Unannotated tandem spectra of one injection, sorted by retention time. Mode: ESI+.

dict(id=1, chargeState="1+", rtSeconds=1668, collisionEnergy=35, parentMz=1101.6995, x=np.array([485.296,486.280,607.355,632.315,647.280,648.363,665.288,666.273,834.408,891.445,892.355,893.362,1043.384,1044.630,1083.482,1084.668]), relInt=np.array([139,115,93,45,186,57,1000,339,62,59,184,42,380,83,188,119]))

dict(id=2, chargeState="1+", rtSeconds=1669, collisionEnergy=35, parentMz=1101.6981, x=np.array([485.251,486.144,504.225,607.246,632.321,647.273,648.314,665.262,666.334,834.308,859.391,891.436,892.375,1043.466,1044.491,1083.584,1084.612]), relInt=np.array([155,99,54,105,55,225,69,1000,208,43,65,51,108,314,75,291,95]))

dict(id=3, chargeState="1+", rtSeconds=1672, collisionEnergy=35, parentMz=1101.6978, x=np.array([339.119,485.298,486.249,504.216,607.331,647.159,648.282,665.306,666.294,891.769,892.428,1043.356,1044.359,1083.517,1084.598]), relInt=np.array([72,121,85,44,90,228,54,1000,313,48,109,316,94,192,124]))

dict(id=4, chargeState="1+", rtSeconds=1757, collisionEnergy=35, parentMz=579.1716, x=np.array([287.124,432.983]), relInt=np.array([68,1000]))

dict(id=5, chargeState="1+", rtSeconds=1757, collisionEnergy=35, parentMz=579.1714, x=np.array([287.058,433.022]), relInt=np.array([61,1000]))

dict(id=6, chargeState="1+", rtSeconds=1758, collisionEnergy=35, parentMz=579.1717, x=np.array([287.066,432.980]), relInt=np.array([65,1000]))

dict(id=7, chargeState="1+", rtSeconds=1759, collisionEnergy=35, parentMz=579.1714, x=np.array([287.044,432.999]), relInt=np.array([63,1000]))

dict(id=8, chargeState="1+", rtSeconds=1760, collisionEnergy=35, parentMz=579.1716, x=np.array([287.157,433.031]), relInt=np.array([72,1000]))

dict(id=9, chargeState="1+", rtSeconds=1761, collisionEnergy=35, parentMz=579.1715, x=np.array([287.160,432.970]), relInt=np.array([64,1000]))

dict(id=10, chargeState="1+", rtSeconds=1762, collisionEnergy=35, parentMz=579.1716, x=np.array([287.004,432.959]), relInt=np.array([60,1000]))

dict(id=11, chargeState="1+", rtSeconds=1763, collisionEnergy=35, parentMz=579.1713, x=np.array([287.154,433.011]), relInt=np.array([74,1000]))

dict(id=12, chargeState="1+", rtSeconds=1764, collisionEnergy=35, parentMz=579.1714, x=np.array([287.176,432.977]), relInt=np.array([64,1000]))

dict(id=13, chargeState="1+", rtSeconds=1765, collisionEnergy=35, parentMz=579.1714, x=np.array([287.104,433.021]), relInt=np.array([66,1000]))

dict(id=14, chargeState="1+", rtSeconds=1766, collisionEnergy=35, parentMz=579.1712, x=np.array([287.172,432.940]), relInt=np.array([68,1000]))

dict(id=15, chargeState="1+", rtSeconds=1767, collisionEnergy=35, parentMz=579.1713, x=np.array([287.046,432.994]), relInt=np.array([68,1000]))

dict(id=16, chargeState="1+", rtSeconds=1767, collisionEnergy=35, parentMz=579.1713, x=np.array([287.178,432.947]), relInt=np.array([70,1000]))

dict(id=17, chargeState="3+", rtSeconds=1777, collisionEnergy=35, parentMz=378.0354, x=np.array([308.041,309.180,310.005,311.066]), relInt=np.array([61,205,1000,124]))

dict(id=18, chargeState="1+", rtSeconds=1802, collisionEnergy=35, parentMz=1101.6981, x=np.array([339.143,485.249,486.260,504.256,535.944,607.330,632.333,647.292,648.319,665.291,666.321,834.338,891.467,892.374,1043.364,1044.566,1083.494,1084.572]), relInt=np.array([56,131,95,53,48,97,42,251,71,1000,266,45,60,120,367,67,249,115]))

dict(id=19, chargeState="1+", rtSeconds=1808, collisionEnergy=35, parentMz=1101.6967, x=np.array([339.193,485.293,486.232,504.118,607.302,632.427,647.284,648.332,665.275,666.345,745.381,810.375,833.962,891.586,892.565,1043.392,1044.428,1083.566,1084.591]), relInt=np.array([60,87,89,41,103,43,225,95,1000,216,47,56,59,68,136,394,67,244,135]))

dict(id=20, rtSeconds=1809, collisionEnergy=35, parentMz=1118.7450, x=np.array([665.464,810.464,941.589,944.510,955.675,967.662,1006.369,1038.410,1050.517,1060.949,1068.989,1070.111,1072.688,1079.330,1080.168,1084.086,1085.994,1087.312,1088.386,1090.055,1093.700,1095.107,1097.002,1098.269,1099.366,1100.261,1101.452,1102.589]), relInt=np.array([68,123,76,70,105,80,75,87,82,79,88,71,84,199,81,163,71,84,249,80,144,146,196,75,211,198,1000,67]))

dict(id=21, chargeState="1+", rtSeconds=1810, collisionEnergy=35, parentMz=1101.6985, x=np.array([339.239,485.292,486.346,536.266,607.388,608.284,647.315,648.390,665.226,666.260,745.240,891.639,892.481,893.422,1043.424,1044.478,1083.557,1084.494,1085.452]), relInt=np.array([56,89,99,47,79,45,179,69,1000,390,43,80,110,45,326,230,210,135,74]))

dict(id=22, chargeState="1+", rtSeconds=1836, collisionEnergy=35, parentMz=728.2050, x=np.array([331.210,383.171,391.024,516.274,516.968,524.808,542.226,543.205,544.391,562.486,677.396,678.411,695.889]), relInt=np.array([365,434,257,204,976,67,42,75,1000,63,61,781,91]))

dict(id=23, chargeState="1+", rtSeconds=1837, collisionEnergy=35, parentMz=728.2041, x=np.array([331.144,383.167,391.050,516.312,516.914,524.132,524.759,543.127,544.448,562.700,677.291,678.196,678.813,695.662]), relInt=np.array([343,466,216,257,911,41,81,120,1000,60,66,429,319,85]))

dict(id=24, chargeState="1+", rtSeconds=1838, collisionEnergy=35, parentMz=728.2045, x=np.array([331.103,383.208,391.001,516.248,516.893,524.704,543.538,544.466,562.334,677.599,678.485,695.749]), relInt=np.array([445,428,228,190,1000,97,164,899,63,96,657,93]))

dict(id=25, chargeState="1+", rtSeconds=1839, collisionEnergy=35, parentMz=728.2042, x=np.array([331.263,383.153,390.917,516.763,524.849,544.414,562.766,677.905,678.578,695.900]), relInt=np.array([271,370,204,1000,60,942,55,192,462,62]))

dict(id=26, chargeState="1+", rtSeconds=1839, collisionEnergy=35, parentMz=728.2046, x=np.array([331.243,383.217,391.043,516.207,516.827,524.165,524.818,542.672,543.514,544.412,562.726,677.349,678.366,695.894]), relInt=np.array([380,421,203,166,1000,46,60,73,122,940,83,40,860,92]))

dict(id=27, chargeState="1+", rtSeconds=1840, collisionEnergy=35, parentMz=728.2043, x=np.array([331.196,383.097,391.039,516.741,524.676,542.681,543.481,544.530,677.614,678.563,695.760]), relInt=np.array([305,362,234,1000,76,46,108,847,66,649,63]))

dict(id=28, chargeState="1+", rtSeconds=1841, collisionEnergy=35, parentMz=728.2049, x=np.array([331.072,383.118,390.989,516.175,516.832,524.612,542.372,543.170,544.407,562.302,677.689,678.457,695.866]), relInt=np.array([361,439,248,102,1000,98,42,83,937,82,70,749,68]))

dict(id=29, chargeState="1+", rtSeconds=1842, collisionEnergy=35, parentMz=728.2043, x=np.array([331.199,383.161,391.076,516.759,524.627,543.224,544.499,562.711,677.540,678.452,695.748]), relInt=np.array([313,420,221,1000,63,118,875,58,62,679,110]))

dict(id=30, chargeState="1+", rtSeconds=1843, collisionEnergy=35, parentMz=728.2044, x=np.array([331.187,383.086,391.117,516.813,524.601,542.607,543.636,544.521,562.511,677.403,678.481,695.838]), relInt=np.array([305,387,217,1000,81,44,144,752,82,72,644,84]))

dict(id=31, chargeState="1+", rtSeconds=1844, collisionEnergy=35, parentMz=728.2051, x=np.array([331.164,383.118,390.957,516.758,524.663,543.212,544.497,562.764,677.949,678.568,695.675]), relInt=np.array([286,348,225,1000,71,97,820,47,158,420,69]))

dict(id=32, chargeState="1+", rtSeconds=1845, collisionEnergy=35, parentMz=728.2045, x=np.array([331.111,383.066,391.025,516.171,516.840,524.798,543.083,543.822,544.561,562.559,677.849,678.621]), relInt=np.array([362,420,218,104,1000,41,82,140,732,50,85,547]))

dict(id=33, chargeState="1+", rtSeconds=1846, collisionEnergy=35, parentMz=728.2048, x=np.array([331.223,383.221,391.011,516.149,516.852,524.563,543.117,543.850,544.554,562.484,677.713,678.479,695.888]), relInt=np.array([336,415,254,174,1000,132,86,216,703,65,153,653,79]))

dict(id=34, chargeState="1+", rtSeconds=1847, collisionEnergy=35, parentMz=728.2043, x=np.array([331.125,383.092,390.963,516.734,524.698,543.137,544.011,544.730,562.126,677.596,678.448,695.949]), relInt=np.array([345,397,193,1000,100,103,239,521,44,45,609,59]))

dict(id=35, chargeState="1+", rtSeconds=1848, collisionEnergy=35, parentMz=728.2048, x=np.array([331.111,383.108,390.987,516.750,524.244,524.938,543.485,544.478,562.134,678.422,695.650]), relInt=np.array([293,377,247,1000,75,40,97,774,47,623,84]))

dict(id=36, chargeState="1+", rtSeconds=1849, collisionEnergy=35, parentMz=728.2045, x=np.array([331.225,383.148,390.941,516.262,516.967,524.720,542.539,543.222,544.352,677.804,678.551,695.675]), relInt=np.array([372,443,240,212,1000,89,46,49,969,189,623,81]))

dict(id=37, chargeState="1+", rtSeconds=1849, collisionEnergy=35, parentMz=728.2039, x=np.array([331.087,383.155,390.896,516.364,516.974,524.663,542.871,543.673,544.596,562.753,677.427,678.463,695.730]), relInt=np.array([323,499,229,337,1000,93,95,192,968,73,60,699,114]))

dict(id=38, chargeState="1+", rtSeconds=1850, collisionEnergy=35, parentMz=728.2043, x=np.array([331.090,383.121,391.012,516.187,516.920,524.531,543.171,543.925,544.575,677.349,678.394,695.828]), relInt=np.array([253,439,222,173,1000,89,155,188,705,42,647,83]))

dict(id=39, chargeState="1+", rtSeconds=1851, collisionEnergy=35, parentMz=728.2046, x=np.array([331.116,383.171,390.944,516.346,516.967,524.710,542.982,543.642,544.499,677.699,678.566,695.788]), relInt=np.array([203,487,241,346,914,73,91,67,1000,113,601,131]))

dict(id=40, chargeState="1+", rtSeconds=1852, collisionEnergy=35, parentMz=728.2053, x=np.array([331.127,383.236,390.982,516.161,516.912,524.553,543.221,544.428,677.424,678.420,695.778]), relInt=np.array([145,386,231,162,1000,86,141,960,42,523,135]))

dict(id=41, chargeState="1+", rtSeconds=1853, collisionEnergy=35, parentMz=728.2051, x=np.array([331.144,383.138,391.064,516.184,516.806,524.827,542.883,544.409,677.725,678.533,695.751]), relInt=np.array([105,429,202,133,1000,57,84,953,148,446,140]))

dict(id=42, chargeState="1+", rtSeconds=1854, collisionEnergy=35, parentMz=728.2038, x=np.array([331.168,383.165,391.009,516.762,524.502,543.028,544.504,677.695,678.554,695.687]), relInt=np.array([83,340,180,1000,84,106,814,78,385,116]))

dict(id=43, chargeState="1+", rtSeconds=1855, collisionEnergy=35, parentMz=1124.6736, x=np.array([994.604,995.583,1065.580,1066.609,1067.607,1105.656,1106.664,1107.719]), relInt=np.array([67,50,1000,625,210,246,161,59]))

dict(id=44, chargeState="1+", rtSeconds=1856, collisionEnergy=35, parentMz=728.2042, x=np.array([331.158,383.197,390.974,516.262,516.974,524.438,542.386,544.351,678.446,695.874]), relInt=np.array([59,349,213,197,953,57,60,1000,563,138]))

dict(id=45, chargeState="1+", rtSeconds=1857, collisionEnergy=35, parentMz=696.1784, x=np.array([383.143,390.949,516.310,516.916,517.918,524.730,543.294,544.467,678.555]), relInt=np.array([740,172,300,1000,75,44,120,538,42]))

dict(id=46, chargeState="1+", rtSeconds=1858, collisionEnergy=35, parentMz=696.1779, x=np.array([383.070,384.101,391.010,516.801,517.968,524.575,543.167,544.403,678.550]), relInt=np.array([645,44,118,1000,46,59,69,507,41]))

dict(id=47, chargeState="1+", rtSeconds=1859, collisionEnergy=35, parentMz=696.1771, x=np.array([383.101,390.978,516.814,517.855,524.642,543.752,544.595,678.407]), relInt=np.array([540,147,1000,48,45,155,343,54]))

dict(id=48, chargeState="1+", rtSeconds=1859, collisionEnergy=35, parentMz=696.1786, x=np.array([383.144,390.971,516.178,516.850,524.486,543.715,544.600]), relInt=np.array([619,187,122,1000,62,203,399]))

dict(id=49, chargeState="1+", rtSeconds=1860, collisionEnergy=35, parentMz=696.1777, x=np.array([383.117,390.896,516.130,516.864,524.424,544.352,678.418]), relInt=np.array([580,169,136,1000,52,621,51]))

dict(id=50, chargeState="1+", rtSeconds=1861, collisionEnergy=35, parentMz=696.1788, x=np.array([383.062,384.083,390.908,516.724,517.816,543.239,544.429,678.452]), relInt=np.array([526,52,170,1000,49,73,521,41]))

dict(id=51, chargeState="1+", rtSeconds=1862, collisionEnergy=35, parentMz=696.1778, x=np.array([383.116,390.937,516.158,516.856,524.520,542.444,544.335]), relInt=np.array([654,202,122,1000,69,51,631]))

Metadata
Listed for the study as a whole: Arabidopsis thaliana, blank sample
MS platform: LTQ-FT (Thermo Fisher Scientific)
Run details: tissue: leaf; organism: Arabidopsis thaliana; genotype: wild-type; ecotype: Col-0
Project: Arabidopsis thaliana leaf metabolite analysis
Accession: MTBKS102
